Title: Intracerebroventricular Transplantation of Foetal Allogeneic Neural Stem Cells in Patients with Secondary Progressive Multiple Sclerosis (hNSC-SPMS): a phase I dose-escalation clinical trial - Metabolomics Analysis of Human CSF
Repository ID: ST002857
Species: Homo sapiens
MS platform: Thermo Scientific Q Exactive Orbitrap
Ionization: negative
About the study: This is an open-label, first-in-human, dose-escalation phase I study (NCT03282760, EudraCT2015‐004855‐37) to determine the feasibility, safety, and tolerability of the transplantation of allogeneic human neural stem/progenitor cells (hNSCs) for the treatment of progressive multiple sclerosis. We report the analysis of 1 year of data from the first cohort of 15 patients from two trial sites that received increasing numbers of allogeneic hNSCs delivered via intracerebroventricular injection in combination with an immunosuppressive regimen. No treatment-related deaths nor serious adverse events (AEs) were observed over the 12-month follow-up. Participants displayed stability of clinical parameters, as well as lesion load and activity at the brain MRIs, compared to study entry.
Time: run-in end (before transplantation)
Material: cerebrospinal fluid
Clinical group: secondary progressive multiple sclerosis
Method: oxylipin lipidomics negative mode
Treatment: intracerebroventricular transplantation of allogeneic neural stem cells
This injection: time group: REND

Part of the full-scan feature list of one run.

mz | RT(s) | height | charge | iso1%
441.3589 | 307 | 3.6e4 | - | -
317.0187 | 307 | 3.5e4 | - | -
471.0244 | 307 | 3.3e4 | - | -
533.0053 | 307 | 2.7e4 | - | -
389.0589 | 307 | 2.5e4 | - | -
563.0358 | 307 | 2.3e4 | - | -
490.9976 | 307 | 2.3e4 | - | -
638.1259 | 307 | 2.2e4 | - | -
635.0371 | 307 | 1.5e5 | 1 | 49
418.9589 | 307 | 1.4e5 | 1 | 43
647.1093 | 307 | 9.7e4 | 1 | 43
240.0636 | 307 | 8.1e4 | - | -
691.3985 | 307 | 4.3e4 | - | -
539.0123 | 307 | 3.7e4 | 1 | 49
698.2872 | 307 | 3.5e4 | - | -
639.0342 | 307 | 2.6e4 | - | -
227.1650 | 307 | 2.5e4 | - | -
713.0534 | 307 | 2.2e4 | - | -
653.3011 | 307 | 2.1e4 | - | -
671.2679 | 307 | 2.4e5 | 1 | 41
315.0580 | 307 | 1.2e5 | - | -
701.4274 | 307 | 8.9e4 | 1 | 47
725.3232 | 307 | 5.1e4 | 1 | 32
525.0413 | 307 | 2.0e4 | - | -
317.0546 | 307 | 1.9e4 | - | -
465.3582 | 308 | 3.7e4 | - | -
701.1647 | 308 | 2.4e4 | - | -
171.0191 | 308 | 2.2e4 | - | -
369.1410 | 308 | 4.7e4 | - | -
285.1243 | 308 | 4.0e4 | - | -
257.2122 | 308 | 2.9e4 | - | -
300.1117 | 308 | 2.5e4 | - | -
415.1467 | 308 | 2.2e4 | - | -
581.2407 | 309 | 1.6e5 | 1 | 41
605.2385 | 309 | 1.5e5 | 1 | 36
592.3621 | 309 | 5.1e4 | 1 | 37
333.1381 | 309 | 4.8e4 | - | -
597.2358 | 309 | 4.6e4 | 1 | 47
255.1139 | 309 | 4.4e4 | - | -
615.2465 | 309 | 3.2e4 | - | -
478.1985 | 309 | 2.0e4 | - | -
524.3357 | 309 | 9.8e4 | 1 | 34
283.1090 | 309 | 5.7e4 | - | -
253.1346 | 309 | 3.5e4 | - | -
603.2225 | 309 | 3.3e4 | - | -
673.2273 | 309 | 2.4e4 | - | -
613.0755 | 310 | 4.9e4 | 1 | 52
573.0909 | 311 | 2.9e4 | - | -
299.2592 | 311 | 4.7e4 | 1 | 18
359.0105 | 311 | 4.5e4 | - | -
431.1235 | 311 | 4.1e4 | - | -
713.3231 | 311 | 2.1e4 | - | -
523.0621 | 312 | 2.9e5 | 1 | 44
597.0812 | 312 | 1.7e5 | 1 | 51
526.3516 | 312 | 1.1e5 | 1 | 29
271.2280 | 312 | 1.0e5 | 1 | 15
643.0866 | 312 | 6.2e4 | 1 | 47
559.0387 | 312 | 4.2e4 | 1 | 50
569.0675 | 312 | 4.0e4 | 1 | 47
433.0113 | 312 | 3.9e4 | 1 | 40
477.3699 | 312 | 3.0e4 | - | -
633.0577 | 312 | 2.5e4 | 1 | 55
374.0634 | 312 | 2.5e4 | - | -
437.3273 | 313 | 2.0e4 | - | -
531.3177 | 313 | 6.4e4 | 1 | 26
351.2213 | 313 | 5.4e4 | 1 | 21
363.2214 | 314 | 1.3e5 | 1 | 20
554.3465 | 314 | 1.2e5 | 1 | 30
733.1374 | 314 | 9.5e4 | 1 | 61
723.1078 | 314 | 2.6e4 | 1 | 45
387.0610 | 315 | 2.8e5 | 1 | 29
391.2856 | 315 | 2.5e4 | - | -
475.3642 | 315 | 3.8e4 | - | -
573.0905 | 315 | 5.2e4 | - | -
552.3672 | 316 | 8.3e4 | - | -
164.8200 | 316 | 8.4e4 | - | -
519.1032 | 316 | 7.5e4 | - | -
286.0649 | 317 | 1.6e5 | - | -
598.1301 | 317 | 1.2e5 | - | -
136.0467 | 317 | 2.4e5 | - | -
239.6701 | 317 | 1.9e5 | - | -
164.8180 | 317 | 1.7e5 | - | -
223.6767 | 317 | 1.6e5 | - | -
224.3770 | 317 | 1.5e5 | - | -
165.2606 | 317 | 1.5e5 | - | -
240.6653 | 317 | 1.1e5 | - | -
133.0678 | 317 | 1.1e5 | - | -
381.0535 | 317 | 9.8e4 | - | -
126.0548 | 317 | 8.3e4 | - | -
206.9959 | 317 | 2.8e5 | - | -
301.0409 | 317 | 1.7e5 | - | -
378.2761 | 317 | 1.2e5 | - | -
639.1824 | 317 | 1.2e5 | - | -
224.6720 | 317 | 1.1e5 | - | -
225.7566 | 317 | 9.8e4 | - | -
139.0058 | 317 | 9.4e4 | - | -
313.4970 | 317 | 7.2e4 | - | -
118.9610 | 317 | 6.6e4 | - | -
150.9876 | 318 | 2.2e5 | - | -
221.0485 | 318 | 2.1e5 | - | -
167.0191 | 318 | 1.7e5 | - | -
311.0989 | 318 | 1.2e5 | - | -
210.0660 | 318 | 9.2e4 | - | -
321.2101 | 318 | 2.2e5 | - | -
243.0352 | 318 | 1.1e5 | - | -
387.0970 | 318 | 9.2e4 | - | -
449.3119 | 318 | 1.7e5 | 1 | 36
475.3637 | 318 | 1.3e5 | - | -
225.3768 | 318 | 1.2e5 | - | -
391.0191 | 319 | 1.6e5 | - | -
553.1094 | 319 | 1.5e5 | - | -
643.1404 | 319 | 1.0e5 | - | -
554.1106 | 319 | 9.8e4 | - | -
433.0663 | 319 | 8.2e4 | - | -
509.0638 | 319 | 2.2e5 | - | -
287.0618 | 319 | 1.3e5 | - | -
531.0465 | 319 | 1.2e5 | - | -
729.1789 | 319 | 7.8e4 | - | -
140.0705 | 319 | 7.6e4 | - | -
151.0502 | 319 | 5.0e4 | - | -
599.1138 | 319 | 1.2e5 | - | -
312.1721 | 319 | 7.4e4 | - | -
158.9776 | 319 | 6.7e4 | - | -
123.0551 | 319 | 4.5e4 | - | -
567.0885 | 320 | 2.4e5 | 1 | 51
391.0735 | 320 | 1.0e5 | - | -
162.8925 | 320 | 5.5e4 | - | -
297.2439 | 320 | 8.0e4 | - | -
575.0700 | 320 | 4.2e4 | - | -
241.2167 | 320 | 3.2e4 | - | -
192.9280 | 320 | 2.7e4 | - | -
596.1024 | 320 | 5.4e4 | - | -
731.0675 | 320 | 4.8e4 | - | -
451.0229 | 320 | 4.2e4 | - | -
164.8944 | 320 | 3.4e4 | - | -
127.0366 | 320 | 3.0e4 | - | -
423.1928 | 320 | 2.8e4 | - | -
148.9791 | 320 | 2.3e4 | - | -
508.0308 | 320 | 2.1e4 | - | -
433.0111 | 321 | 8.7e4 | - | -
340.2034 | 321 | 5.8e4 | - | -
649.0893 | 321 | 5.7e4 | - | -
126.0548 | 321 | 5.0e4 | - | -
146.9819 | 321 | 4.2e4 | - | -
128.0341 | 321 | 3.2e4 | - | -
651.0871 | 321 | 3.1e4 | - | -
606.3780 | 321 | 3.0e4 | - | -
298.1562 | 321 | 3.0e4 | - | -
512.2369 | 321 | 2.7e4 | - | -
194.0815 | 321 | 2.5e4 | - | -
164.0820 | 321 | 2.2e4 | - | -
127.0388 | 321 | 2.2e4 | - | -
154.0498 | 321 | 2.1e4 | - | -
595.1012 | 321 | 7.5e4 | - | -
299.2586 | 321 | 5.5e4 | - | -
146.9222 | 321 | 3.8e4 | - | -
107.0237 | 321 | 3.3e4 | - | -
145.0859 | 321 | 3.1e4 | - | -
203.0594 | 321 | 2.8e4 | - | -
302.0224 | 321 | 2.2e4 | - | -
139.0501 | 321 | 2.1e4 | - | -
300.0253 | 321 | 2.6e5 | - | -
301.0231 | 321 | 1.9e5 | - | -
160.8917 | 321 | 4.3e4 | - | -
201.0375 | 321 | 3.3e4 | - | -
731.1772 | 321 | 3.3e4 | - | -
317.1063 | 321 | 3.2e4 | - | -
403.0922 | 321 | 3.2e4 | - | -
439.1525 | 321 | 2.6e4 | - | -
164.8202 | 321 | 2.2e4 | - | -
431.0326 | 322 | 1.4e5 | - | -
159.8928 | 322 | 3.5e4 | - | -
215.0092 | 322 | 3.3e4 | - | -
131.0337 | 322 | 2.3e4 | - | -
181.0975 | 322 | 2.2e4 | - | -
204.9399 | 322 | 2.2e4 | - | -
327.1802 | 322 | 2.2e4 | - | -
557.0592 | 322 | 3.9e4 | 1 | 45
238.9313 | 322 | 2.0e4 | - | -
659.0271 | 322 | 5.7e4 | 1 | 63
600.1143 | 322 | 3.9e4 | - | -
131.0701 | 322 | 3.6e4 | - | -
379.2685 | 322 | 3.2e4 | - | -
537.4161 | 322 | 2.8e4 | - | -
636.3499 | 323 | 9.1e4 | 1 | 32
558.3330 | 323 | 4.6e4 | - | -
508.3409 | 323 | 4.0e4 | - | -
162.0187 | 323 | 2.8e4 | - | -
601.1109 | 323 | 2.5e4 | - | -
108.0441 | 323 | 1.9e4 | - | -
643.1411 | 323 | 3.3e4 | - | -
616.1042 | 323 | 1.9e4 | - | -
589.0867 | 323 | 1.1e5 | 1 | 47
554.1097 | 323 | 3.7e4 | - | -
391.2856 | 323 | 2.9e4 | - | -
525.0783 | 323 | 2.0e4 | - | -
593.0822 | 323 | 2.0e4 | - | -
509.0641 | 324 | 2.1e5 | 1 | 37
531.0463 | 324 | 1.0e5 | 1 | 40
391.0194 | 324 | 1.0e5 | 1 | 31
553.1094 | 324 | 6.0e4 | - | -
433.0666 | 324 | 5.7e4 | - | -
467.0517 | 324 | 4.2e4 | - | -
535.0982 | 324 | 4.1e4 | 1 | 36
491.0900 | 324 | 3.1e4 | - | -
644.1426 | 324 | 2.3e4 | - | -
555.1065 | 324 | 2.3e4 | - | -
418.9584 | 324 | 2.2e5 | 1 | 33
713.0532 | 324 | 1.2e5 | 1 | 53
759.0435 | 324 | 9.3e4 | 1 | 64
689.0924 | 324 | 8.5e4 | 1 | 61
662.0557 | 324 | 4.6e4 | - | -
735.0354 | 324 | 4.5e4 | 1 | 64
527.0202 | 324 | 4.2e4 | 1 | 44
437.0250 | 324 | 4.0e4 | - | -
576.9966 | 324 | 3.7e4 | - | -
318.9800 | 324 | 3.5e4 | - | -
663.0558 | 324 | 3.2e4 | 1 | 62
689.0307 | 324 | 3.1e4 | 1 | 36
657.0197 | 324 | 2.8e4 | - | -
703.0246 | 324 | 2.7e4 | 1 | 53
683.0923 | 324 | 2.6e4 | - | -
703.1079 | 324 | 2.5e4 | - | -
716.9963 | 324 | 2.2e4 | - | -
361.0269 | 324 | 2.1e4 | - | -
103.0387 | 325 | 8.6e4 | - | -
339.2328 | 325 | 2.4e4 | - | -
112.9843 | 326 | 2.8e5 | - | -
439.2831 | 326 | 7.4e4 | - | -
137.0264 | 326 | 6.1e4 | - | -
599.3205 | 326 | 5.0e4 | 1 | 23
150.0118 | 326 | 4.9e4 | - | -
569.0674 | 326 | 2.3e4 | 1 | 56
441.2801 | 326 | 2.1e4 | - | -
489.3586 | 326 | 2.1e4 | - | -
125.0708 | 326 | 2.1e4 | - | -
339.2146 | 326 | 2.0e4 | - | -
271.2280 | 326 | 2.2e5 | 1 | 18
433.0109 | 326 | 1.4e5 | 1 | 34
649.0889 | 326 | 1.1e5 | 1 | 52
451.0227 | 326 | 1.1e5 | 1 | 35
591.0495 | 326 | 4.4e4 | 1 | 49
505.0508 | 326 | 4.2e4 | 1 | 53
222.6794 | 326 | 3.8e4 | - | -
773.0950 | 326 | 2.6e4 | 1 | 71
313.2386 | 326 | 2.4e4 | - | -
595.1016 | 326 | 1.8e5 | 1 | 58
493.0696 | 326 | 9.0e4 | 1 | 38
573.0901 | 327 | 2.8e4 | 1 | 49
369.3009 | 327 | 2.6e4 | - | -
659.4016 | 327 | 3.6e4 | 1 | 39
457.3175 | 327 | 3.1e4 | - | -
537.1140 | 327 | 2.7e4 | 1 | 45
227.2013 | 328 | 1.2e5 | - | -
295.1893 | 328 | 4.9e4 | - | -
480.3094 | 328 | 3.6e4 | - | -
166.0864 | 328 | 2.5e4 | - | -
707.0768 | 329 | 2.7e5 | 1 | 49
490.9960 | 329 | 1.3e5 | 1 | 45
717.1054 | 329 | 7.3e4 | 1 | 57
649.0351 | 329 | 6.0e4 | 1 | 55
581.0492 | 329 | 2.4e5 | 1 | 52
739.0879 | 329 | 9.3e4 | 1 | 75
734.0959 | 329 | 5.0e4 | 1 | 75
761.1323 | 329 | 3.6e4 | 1 | 58
307.0472 | 329 | 3.0e4 | - | -
159.0085 | 329 | 2.7e4 | - | -
755.1333 | 329 | 2.7e4 | 1 | 55
721.1288 | 330 | 1.4e5 | 1 | 62
233.0279 | 330 | 2.9e4 | - | -
511.4006 | 330 | 2.3e4 | - | -
508.3406 | 330 | 3.1e5 | 1 | 27
558.3333 | 330 | 2.8e5 | 1 | 31
704.3375 | 330 | 7.9e4 | 1 | 30
612.3885 | 330 | 6.2e4 | 1 | 34
626.3208 | 330 | 5.6e4 | - | -
585.3518 | 330 | 4.9e4 | 1 | 25
597.0803 | 330 | 3.6e4 | 1 | 45
489.2776 | 330 | 2.9e4 | 1 | 42
682.3395 | 330 | 2.9e4 | 1 | 40
685.4171 | 330 | 2.6e4 | - | -
433.3322 | 330 | 2.6e4 | - | -
748.1479 | 330 | 2.6e4 | 1 | 51
626.4042 | 330 | 2.4e4 | - | -
437.2673 | 330 | 2.4e4 | - | -
497.0929 | 330 | 1.3e5 | - | -
224.0320 | 330 | 9.4e4 | - | -
499.0899 | 330 | 6.9e4 | - | -
691.4279 | 331 | 5.6e4 | 1 | 41
557.4792 | 331 | 2.4e4 | - | -
112.9843 | 331 | 2.8e5 | - | -
659.0270 | 331 | 7.6e4 | 1 | 58
731.0670 | 331 | 5.8e4 | 1 | 66
395.2203 | 331 | 4.7e4 | - | -
585.5103 | 331 | 4.4e4 | 1 | 42
613.5417 | 331 | 2.8e4 | - | -
643.0857 | 331 | 2.8e4 | 1 | 61
167.0817 | 331 | 2.4e4 | - | -
470.1978 | 331 | 2.3e4 | - | -
299.2591 | 331 | 4.5e4 | - | -
352.2857 | 332 | 1.9e4 | - | -
297.2437 | 332 | 1.2e5 | 1 | 19
613.0761 | 333 | 2.8e5 | 1 | 52
649.0544 | 333 | 7.0e4 | 1 | 56
498.0934 | 333 | 5.0e4 | - | -
432.0326 | 333 | 4.8e4 | - | -
659.0821 | 333 | 3.5e4 | 1 | 56
594.3780 | 333 | 3.5e4 | 1 | 39
717.4440 | 333 | 3.4e4 | 1 | 37
655.0685 | 333 | 3.4e4 | 1 | 67
500.0907 | 333 | 3.3e4 | - | -
485.3851 | 333 | 2.0e4 | - | -
301.0232 | 333 | 2.8e5 | - | -
282.9949 | 333 | 7.1e4 | - | -
722.1302 | 334 | 3.5e4 | - | -
490.9964 | 334 | 2.6e5 | 1 | 46
739.0877 | 334 | 1.5e5 | 1 | 58
557.0596 | 334 | 1.4e5 | 1 | 52
785.0930 | 334 | 9.0e4 | 1 | 55
240.0637 | 334 | 8.5e4 | - | -
723.1275 | 334 | 7.2e4 | 1 | 51
649.0348 | 334 | 6.7e4 | 1 | 48
755.1331 | 334 | 5.6e4 | 1 | 41
775.1474 | 334 | 4.6e4 | 1 | 61
641.1077 | 334 | 4.5e4 | - | -
163.0605 | 334 | 3.3e4 | - | -
642.1075 | 334 | 3.2e4 | - | -
759.1145 | 334 | 3.2e4 | - | -
525.0784 | 334 | 2.8e4 | - | -
760.1164 | 334 | 2.7e4 | - | -
388.0976 | 334 | 2.4e4 | - | -
182.0815 | 334 | 2.4e4 | - | -
740.1217 | 334 | 2.1e4 | - | -
561.0546 | 334 | 2.0e4 | - | -
761.1326 | 335 | 2.2e5 | 1 | 60
480.3096 | 335 | 1.6e5 | 1 | 28
734.0962 | 335 | 1.3e5 | 1 | 62
457.3172 | 335 | 6.0e4 | 1 | 27
611.1149 | 335 | 4.1e4 | 1 | 59
775.1838 | 335 | 2.9e4 | 1 | 77
748.1476 | 335 | 2.7e4 | 1 | 58
627.0554 | 335 | 2.4e4 | - | -
747.1183 | 335 | 2.2e4 | - | -
657.0468 | 335 | 4.3e4 | 1 | 57
112.9842 | 335 | 2.8e5 | - | -
185.1175 | 335 | 4.9e4 | - | -
115.0387 | 335 | 4.9e4 | - | -
523.0614 | 335 | 4.2e4 | - | -
116.9196 | 335 | 3.6e4 | - | -
242.1759 | 335 | 2.9e4 | - | -
215.0922 | 335 | 1.9e4 | - | -
375.0244 | 336 | 1.2e5 | - | -
509.0096 | 336 | 7.9e4 | 1 | 43
667.5332 | 336 | 7.5e4 | - | -
470.1976 | 336 | 6.7e4 | - | -
171.1017 | 336 | 6.5e4 | - | -
463.2341 | 336 | 6.1e4 | 1 | 31
213.1491 | 336 | 5.0e4 | - | -
157.0860 | 336 | 4.3e4 | - | -
411.1581 | 336 | 3.9e4 | - | -
474.1917 | 336 | 3.9e4 | - | -
659.5473 | 336 | 3.6e4 | - | -
472.1601 | 336 | 3.5e4 | - | -
418.9594 | 336 | 3.2e4 | - | -
257.1757 | 336 | 3.1e4 | - | -
173.0810 | 336 | 2.9e4 | - | -
469.1613 | 336 | 2.6e4 | - | -
519.1036 | 336 | 2.6e4 | - | -
185.0812 | 336 | 2.1e4 | - | -
583.1187 | 336 | 2.1e4 | - | -
586.5137 | 336 | 1.9e4 | - | -
493.0693 | 336 | 1.6e5 | 1 | 40
407.2650 | 336 | 1.2e5 | 1 | 22
537.1138 | 336 | 1.1e5 | 1 | 50
269.2123 | 336 | 1.0e5 | - | -
139.0058 | 336 | 9.4e4 | - | -
429.1950 | 336 | 6.9e4 | - | -
505.1484 | 336 | 5.3e4 | - | -
475.1599 | 336 | 4.4e4 | - | -
451.0585 | 336 | 3.4e4 | - | -
241.1807 | 336 | 3.1e4 | - | -
285.2072 | 336 | 2.7e4 | - | -
161.8931 | 336 | 2.5e4 | - | -
725.0872 | 336 | 4.5e4 | - | -
156.9800 | 336 | 3.7e4 | - | -
127.0388 | 336 | 2.0e4 | - | -
253.2170 | 337 | 1.4e5 | - | -
199.1333 | 337 | 4.5e4 | - | -
345.0319 | 337 | 3.2e4 | - | -
283.2642 | 337 | 2.8e5 | - | -
579.1797 | 337 | 8.2e4 | - | -
301.0231 | 338 | 2.5e5 | - | -
431.1231 | 338 | 2.2e5 | 1 | 28
461.3874 | 338 | 1.8e5 | - | -
643.0854 | 338 | 1.4e5 | - | -
640.1269 | 338 | 9.8e4 | - | -
355.0314 | 338 | 9.3e4 | - | -
419.0516 | 338 | 8.0e4 | - | -
323.2203 | 338 | 7.6e4 | - | -
284.9744 | 338 | 5.7e4 | - | -
